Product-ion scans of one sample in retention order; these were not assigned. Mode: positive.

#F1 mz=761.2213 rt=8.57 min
weak [up to 15%]: 184.0757,281.0540,283.0466,344.0187,417.0371,418.0306,431.0919,432.0891,505.1089,506.1006,644.6228,644.6447,662.6346 | strong [over 15%]: 761.2216

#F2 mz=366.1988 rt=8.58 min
weak [up to 15%]: 181.0529,223.0831,223.1107,265.1226,282.1835,283.1707,306.0709,324.1915 | strong [over 15%]: 88.1129,201.0444,279.0922,366.2036

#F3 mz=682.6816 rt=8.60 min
weak [up to 15%]: 59.0629,264.2697,493.4232,553.3271,601.5933,606.6069,619.5999,619.6267,624.6321,637.6298,647.5805,665.4362,665.4645 | strong [over 15%]: 682.6759

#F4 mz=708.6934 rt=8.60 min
weak [up to 15%]: 59.0635,435.3368,551.3411,593.5389,631.5535,631.6393,645.6506,650.6533,663.4579,663.6547,673.5715,691.4876,691.5727 | strong [over 15%]: 708.6943

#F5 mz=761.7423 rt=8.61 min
weak [up to 15%]: 185.0760,278.2839,308.2943,310.3114,337.2723,339.2924,614.6207,626.6186,744.5373 | strong [over 15%]: 184.0739,264.2673,644.6311,662.6417,761.7457

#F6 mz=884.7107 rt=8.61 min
weak [up to 15%]: 184.0774,567.4278,587.4460,589.4761,659.6132,824.5649,824.5963,824.6816,825.5310,849.6539,866.7188,881.8531 | strong [over 15%]: 849.6885,884.7067

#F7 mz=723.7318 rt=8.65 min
weak [up to 15%]: 250.2529,252.2685,264.2688,282.2784,369.3513,370.3540,588.6062,600.6082,606.6173 | strong [over 15%]: 88.1134,618.6169,624.6263,636.6280,723.7318

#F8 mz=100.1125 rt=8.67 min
weak [up to 15%]: 53.0414 | strong [over 15%]: 55.0579,83.0874,100.1140

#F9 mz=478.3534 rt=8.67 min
weak [up to 15%]: 149.0263,391.2918,450.2117,460.1801 | strong [over 15%]: 88.0749,88.1133,478.3466

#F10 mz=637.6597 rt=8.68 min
weak [up to 15%]: 238.2528,250.2522,251.2568,252.2674,264.2682,265.2709,268.2619,269.2675,282.2813,283.2823,589.6083,601.6103 | strong [over 15%]: 619.6196

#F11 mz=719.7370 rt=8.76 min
weak [up to 15%]: 266.2840,284.2939,354.3727 | strong [over 15%]: 602.6227,620.6306,719.7333

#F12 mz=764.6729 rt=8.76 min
weak [up to 15%]: 83.0866,88.1156,100.1130,102.1289,184.0750,575.4941,647.6547,665.5385,665.6622,705.4930 | strong [over 15%]: 579.5366,764.6715

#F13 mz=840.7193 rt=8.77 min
weak [up to 15%]: 100.1128,184.0732,642.6569,678.6730,699.6581,763.5081,775.5404,780.6318,781.6039,782.5622,793.5508 | strong [over 15%]: 264.2695,660.6655,822.7137

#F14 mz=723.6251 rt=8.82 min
weak [up to 15%]: 59.0632,74.0975,264.2676,551.3316,580.5458,608.5597,614.6175,624.6346,663.4503,682.3481 | strong [over 15%]: 632.6326,650.6458,706.5066,723.6181

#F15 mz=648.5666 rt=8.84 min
weak [up to 15%]: 264.2688,613.5454,632.6491 | strong [over 15%]: 161.0997,262.2519,333.3173,361.3546,545.4602,613.5832,613.6130,630.6169,648.5616

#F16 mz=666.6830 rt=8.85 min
weak [up to 15%]: 59.0635,100.1164,147.1195,264.2718,282.2750,368.3871,369.3340,608.6364,631.5568,631.5714,649.6206 | strong [over 15%]: 369.3559,648.6461,666.6756

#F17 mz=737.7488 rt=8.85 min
weak [up to 15%]: 252.2689,282.2787,602.6230,614.6204,638.6495,702.5771 | strong [over 15%]: 88.1135,264.2682,632.6323,650.6423,737.7445

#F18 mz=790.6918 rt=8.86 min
weak [up to 15%]: 83.0875,100.1129,140.0615,141.0772,184.0736,385.2774,591.3594,605.5459,672.6195,673.6130,730.5638,731.5038,773.5327 | strong [over 15%]: 790.6891

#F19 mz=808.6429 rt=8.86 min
weak [up to 15%]: 184.0732,432.3512,487.3739,489.3955,493.4223,511.3791,621.4858,623.5087,625.5179,749.5055,749.6190,791.6072,791.6562 | strong [over 15%]: 748.6111

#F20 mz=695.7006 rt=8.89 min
weak [up to 15%]: 88.1133,282.2773,340.2883,396.3538,590.6244,602.6265,608.6339,614.6206,633.6313,660.6003 | strong [over 15%]: 264.2683,580.5365,632.6306,650.6407

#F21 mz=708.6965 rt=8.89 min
weak [up to 15%]: 59.0634,264.2655,409.3294,411.3463,435.3469,437.3628,465.3932,575.5025,603.5325,609.6329,632.6313,650.6396,691.5909 | strong [over 15%]: 708.6934

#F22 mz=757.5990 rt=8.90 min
weak [up to 15%]: 184.0717,361.2489,361.2693,361.2851,574.4920,656.6492,672.5616,695.5925,740.5032 | strong [over 15%]: 282.2743,672.6196,695.6150

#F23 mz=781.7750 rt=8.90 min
weak [up to 15%]: 184.0790,682.6854,734.5773,779.0404 | strong [over 15%]: 132.1396,223.0427,475.3269,476.3332,598.4905,713.3918,722.4802,746.6265,764.6209,781.7717

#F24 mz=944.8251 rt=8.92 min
weak [up to 15%]: 100.1130,184.0713,599.5049,761.6509,827.6993,856.7285,857.7164,881.7579,885.6016,885.6375,926.8127,927.7242 | strong [over 15%]: 944.8210

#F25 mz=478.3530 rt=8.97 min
weak [up to 15%]: 88.0760,418.2439,436.1685,460.1858 | strong [over 15%]: 88.1135

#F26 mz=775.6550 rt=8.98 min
weak [up to 15%]: 59.0622,184.0724,262.2500,290.2784,445.1841,445.2078,640.6279,674.6422,676.6481,676.6834,715.5704 | strong [over 15%]: 658.6514,715.4608,775.6441

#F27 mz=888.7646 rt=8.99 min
weak [up to 15%]: 261.2233,571.4700,573.4866,575.4996,589.4756,591.4946,597.4846,599.4969,601.5162,769.6389,835.7087,871.7275 | strong [over 15%]: 853.7247,888.7585

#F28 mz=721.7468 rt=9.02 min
weak [up to 15%]: 59.0625,88.1135,268.2995,282.3165,340.3490,451.2259,604.6389,616.6367,653.6636,686.6118 | strong [over 15%]: 580.5354,622.6459,634.6436,721.7494

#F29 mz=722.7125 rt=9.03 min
weak [up to 15%]: 59.0627,369.3500,423.3460,425.3601,437.3578,463.3746,561.4866,581.5399,603.5380,607.5588,623.6558,646.6462,664.6638 | strong [over 15%]: 722.7078

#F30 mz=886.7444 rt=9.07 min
weak [up to 15%]: 567.4380,573.4867,575.5035,591.4972,599.5005,613.4807,615.4935,621.4869,851.7098 | strong [over 15%]: 587.4670,589.4816,601.5182,869.7188,886.7443

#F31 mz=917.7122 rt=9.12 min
weak [up to 15%]: 599.5011,601.5161,603.5362,604.5302,620.5357,822.4745,864.7509,881.7549,882.5597,900.7731 | strong [over 15%]: 600.5035,602.5207,882.7580,917.7172

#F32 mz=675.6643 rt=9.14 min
weak [up to 15%]: 658.6371,675.6652 | strong [over 15%]: 360.3521,640.6270

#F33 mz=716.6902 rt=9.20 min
weak [up to 15%]: 714.3951 | strong [over 15%]: 59.0636,716.6886

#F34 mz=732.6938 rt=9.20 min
weak [up to 15%]: 75.0992,133.0803,337.2741,369.3487,435.3757,547.3306,645.5706 | strong [over 15%]: 74.0986,88.1131,184.0731,696.5856,696.6144,697.6085,715.6103

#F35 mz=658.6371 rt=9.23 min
weak [up to 15%]: 658.6407 | strong [over 15%]: 360.3520,640.6270

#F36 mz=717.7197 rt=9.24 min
weak [up to 15%]: 60.0649,347.1647,403.2329,459.2741 | strong [over 15%]: 59.0643,60.0831,184.0739,640.6221

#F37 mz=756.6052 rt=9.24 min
weak [up to 15%]: 100.1128,184.0725,360.3490,397.2969,416.3074,458.3264,636.5217,754.2042 | strong [over 15%]: 337.2414,696.5782,756.6042

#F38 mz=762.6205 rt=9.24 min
weak [up to 15%]: 184.0736,467.4069,489.3997,517.4269,519.4407,545.4535,575.5016 | strong [over 15%]: 463.3771,465.3932,491.4095,573.4893,601.5195,680.6187,745.6312

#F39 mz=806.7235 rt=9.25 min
weak [up to 15%]: 343.2576,575.4930,577.5154,747.4899,789.6663 | strong [over 15%]: 88.0770,88.1134,100.1136,113.0980,184.0728,495.4377,547.4739,623.5033,702.5980

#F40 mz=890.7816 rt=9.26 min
weak [up to 15%]: 261.2207,575.5002,591.4929,593.5013,601.5180,603.5291,617.5045,837.7301,873.7426 | strong [over 15%]: 573.4864,577.5162,599.4985,855.7405,890.7725

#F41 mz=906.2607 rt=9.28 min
weak [up to 15%]: 147.0654,207.0323,221.0843,266.9989,281.0504,295.1032,341.0172,355.0699,400.9845,415.0368,503.1055,889.2324 | strong [over 15%]: 429.0872,906.2565

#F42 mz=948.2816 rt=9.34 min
weak [up to 15%]: 59.0616,100.1128 | strong [over 15%]: 948.2919

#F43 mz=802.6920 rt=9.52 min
weak [up to 15%]: 184.0742,503.4042,505.4201,507.4387,520.5047,522.5215,540.5316,545.4576,573.4854,599.4999,601.5071,784.7546,785.6632 | strong [over 15%]: 802.6869

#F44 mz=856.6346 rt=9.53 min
weak [up to 15%]: 184.0729,521.2635,537.4910,745.5202,771.6121,771.6423,796.6660,821.5817,821.6241,839.6769 | strong [over 15%]: 761.4885,773.5306,791.5462,856.6466

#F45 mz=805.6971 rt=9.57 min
weak [up to 15%]: 59.0639,143.1534,184.0727,321.2068,525.4497,546.4506,603.5158,622.4622,723.6085,745.5043,746.4811,787.7226,787.7557 | strong [over 15%]: 805.7002

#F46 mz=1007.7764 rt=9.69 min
weak [up to 15%]: 849.6859,922.7635,925.7326,947.6161,947.6654,948.6613,963.6785,990.7444,990.8466 | strong [over 15%]: 922.6963,947.7126,949.7039,949.7342,1007.7842

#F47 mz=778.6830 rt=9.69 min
weak [up to 15%]: 221.0455,473.3254,479.4048,481.4216,505.4216,519.4384,521.4554,561.4845,575.4993,589.5156,603.5309,725.6086 | strong [over 15%]: 743.6169,778.6840

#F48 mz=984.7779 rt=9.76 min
weak [up to 15%]: 59.0628,88.0771,88.1128,325.1976,847.6868,874.7092,902.7300,921.5997,924.7390,926.7037,926.7318,940.6935 | strong [over 15%]: 899.7054,924.6981

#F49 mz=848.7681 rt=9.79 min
weak [up to 15%]: 74.0982,83.0866,100.1127,575.4972,831.8008 | strong [over 15%]: 848.7645

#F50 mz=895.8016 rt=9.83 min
weak [up to 15%]: 261.2210,262.2233,337.2732,338.2771,601.5159,602.5189,860.7174 | strong [over 15%]: 595.4702,596.4730,597.4847,598.4873,599.5003,600.5027,878.7261

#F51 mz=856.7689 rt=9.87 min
weak [up to 15%]: 261.2211,263.2369,337.2731,557.4539,573.4869,575.5022,601.5150,617.5104,821.6931 | strong [over 15%]: 559.4700,561.4854,597.4852,599.5010,839.7072

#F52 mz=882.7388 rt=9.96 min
weak [up to 15%]: 197.0811,561.4860,563.4995,583.4702,585.4869,587.5067,589.5178,597.4868,599.5064,601.5184,623.4986,864.8108,865.7153 | strong [over 15%]: 882.7475

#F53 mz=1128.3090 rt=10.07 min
weak [up to 15%]: 147.0639,207.0328,221.0827,281.0518,295.1035,341.0174,355.0693,369.1169,400.9765,429.0886,503.1078,577.1243,1111.2806 | strong [over 15%]: 1128.3108

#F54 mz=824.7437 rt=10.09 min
weak [up to 15%]: 522.4598,523.4653,524.4711,525.4772,526.4790,527.4814,548.4728,549.4783,550.4781,551.4871,577.5106,578.5151,579.5178 | strong [over 15%]: 824.7476

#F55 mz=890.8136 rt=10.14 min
weak [up to 15%]: 88.0769,88.1131,100.1130,264.2658,575.5105,577.5131,586.6002,589.5217,603.5334,605.5428,617.5203,873.7610 | strong [over 15%]: 579.5314,890.8065

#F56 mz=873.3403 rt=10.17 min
weak [up to 15%]: 263.2368,574.4905,578.5218,601.5168,602.5212,837.7308,856.7438 | strong [over 15%]: 573.4867,575.5006,576.5062,577.5168,599.5012,600.5065,855.7401

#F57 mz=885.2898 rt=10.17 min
weak [up to 15%]: 564.5104,612.8812,625.5277 | strong [over 15%]: 264.2684,563.5022,575.5027,580.8259,581.8304,599.5044,613.8843,866.8270,866.8569,867.8293,885.2917

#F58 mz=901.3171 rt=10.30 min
weak [up to 15%]: 580.5300,604.5369,884.7705 | strong [over 15%]: 577.5169,578.5180,579.5233,600.5042,601.5106,602.5190,603.5334,626.5225,627.5253,883.7582,901.3161

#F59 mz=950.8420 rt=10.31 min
weak [up to 15%]: 313.2509,315.2690,339.2892,575.5026,604.5340,605.5379,627.5310,677.5471,915.7766 | strong [over 15%]: 601.5162,603.5327,651.5322,653.5475,933.7872

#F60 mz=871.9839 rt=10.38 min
weak [up to 15%]: 250.2563,265.2636,598.4841 | strong [over 15%]: 243.2087,266.2829,572.6044,574.5092,576.5065,597.4694,598.5014,599.5084,854.7332,854.8391

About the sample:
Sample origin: Homo sapiens
Material: plasma
Treatment: peak exercise
Clinical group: scleroderma with PAH
Method: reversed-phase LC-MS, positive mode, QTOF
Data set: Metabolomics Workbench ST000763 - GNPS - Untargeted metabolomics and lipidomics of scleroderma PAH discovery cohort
